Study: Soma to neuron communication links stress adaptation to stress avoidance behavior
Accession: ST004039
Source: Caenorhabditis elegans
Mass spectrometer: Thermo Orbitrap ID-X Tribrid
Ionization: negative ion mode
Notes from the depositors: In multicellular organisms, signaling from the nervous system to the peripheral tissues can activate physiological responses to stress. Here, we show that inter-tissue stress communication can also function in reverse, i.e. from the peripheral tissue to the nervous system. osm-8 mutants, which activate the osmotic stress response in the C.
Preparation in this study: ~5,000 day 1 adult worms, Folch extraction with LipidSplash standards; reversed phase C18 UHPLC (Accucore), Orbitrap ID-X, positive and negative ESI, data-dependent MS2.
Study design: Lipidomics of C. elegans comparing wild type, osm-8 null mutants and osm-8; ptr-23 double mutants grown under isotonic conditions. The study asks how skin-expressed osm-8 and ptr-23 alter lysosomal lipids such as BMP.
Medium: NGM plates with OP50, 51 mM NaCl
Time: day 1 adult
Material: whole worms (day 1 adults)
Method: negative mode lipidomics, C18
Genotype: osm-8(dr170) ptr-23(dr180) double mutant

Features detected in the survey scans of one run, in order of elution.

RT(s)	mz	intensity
157	503.0709	6.3e4
157	519.0849	6.2e4
157	281.2121	6.2e4
157	280.2362	4.7e4
158	582.0805	4.5e4
158	543.2809	4.3e4
160	273.1859	2.2e5
160	676.3824	1.0e5
161	288.9941	4.5e4
163	504.2727	2.5e5
163	515.1262	1.2e5
163	353.1602	5.2e4
164	282.2438	2.1e5
164	328.2492	2.1e5
164	318.2204	1.1e5
164	323.2590	6.7e4
164	320.2174	6.5e4
164	300.2543	5.0e4
164	559.2758	4.7e4
166	720.4087	9.6e4
166	529.2652	5.8e4
166	360.2751	4.9e4
166	459.2960	4.6e4
166	383.2223	4.4e4
166	513.3065	4.3e4
166	439.1100	4.3e4
167	546.2809	1.4e5
167	502.0742	8.6e4
167	511.3637	4.5e4
169	372.2754	1.1e5
169	702.3984	7.3e4
169	324.2541	5.1e4
169	549.2551	5.0e4
169	587.3068	4.8e4
170	312.2543	1.8e5
170	799.0085	9.0e4
170	503.2130	5.2e4
170	569.3203	4.6e4
172	648.3491	1.8e5
172	492.3094	9.4e4
172	552.3303	8.2e4
172	443.1921	7.9e4
172	427.1971	6.7e4
172	289.0928	6.3e4
172	361.1326	6.3e4
172	591.3022	5.7e4
172	554.3462	5.7e4
172	499.2545	5.4e4
172	409.2956	5.1e4
172	525.4158	4.5e4
172	513.3429	4.3e4
172	431.3011	4.1e4
173	362.1859	2.4e5
173	397.1356	2.2e5
173	487.2550	2.2e5
173	599.2199	1.0e5
173	521.3884	8.7e4
173	533.2601	8.6e4
173	301.1532	8.0e4
173	516.1272	6.8e4
173	567.1549	6.7e4
173	497.3843	5.7e4
173	389.2905	5.5e4
173	565.2864	4.5e4
175	330.2649	3.7e5
175	593.0988	1.1e5
175	516.1575	7.6e4
175	379.1251	6.3e4
175	529.3016	5.4e4
175	577.2863	5.0e4
175	555.2787	4.8e4
175	589.2863	4.8e4
175	501.3432	4.5e4
175	704.4139	4.5e4
176	264.1604	2.4e5
176	423.2025	1.8e5
176	337.1428	1.7e5
176	603.3394	1.3e5
176	320.2594	7.2e4
176	752.4346	6.8e4
176	415.1603	6.4e4
176	485.2389	5.8e4
176	515.2495	5.7e4
176	330.1638	5.4e4
176	766.4299	5.1e4
176	615.3008	4.9e4
176	668.3779	4.5e4
178	520.3852	2.4e5
178	456.8562	1.8e5
178	490.2935	7.9e4
178	383.2072	6.3e4
178	515.3223	5.8e4
178	455.2648	5.3e4
178	346.2596	5.2e4
178	418.2161	4.8e4
178	296.2675	4.7e4
178	587.2707	4.7e4
178	397.2228	4.3e4
179	634.3724	2.0e5
179	458.8538	1.9e5
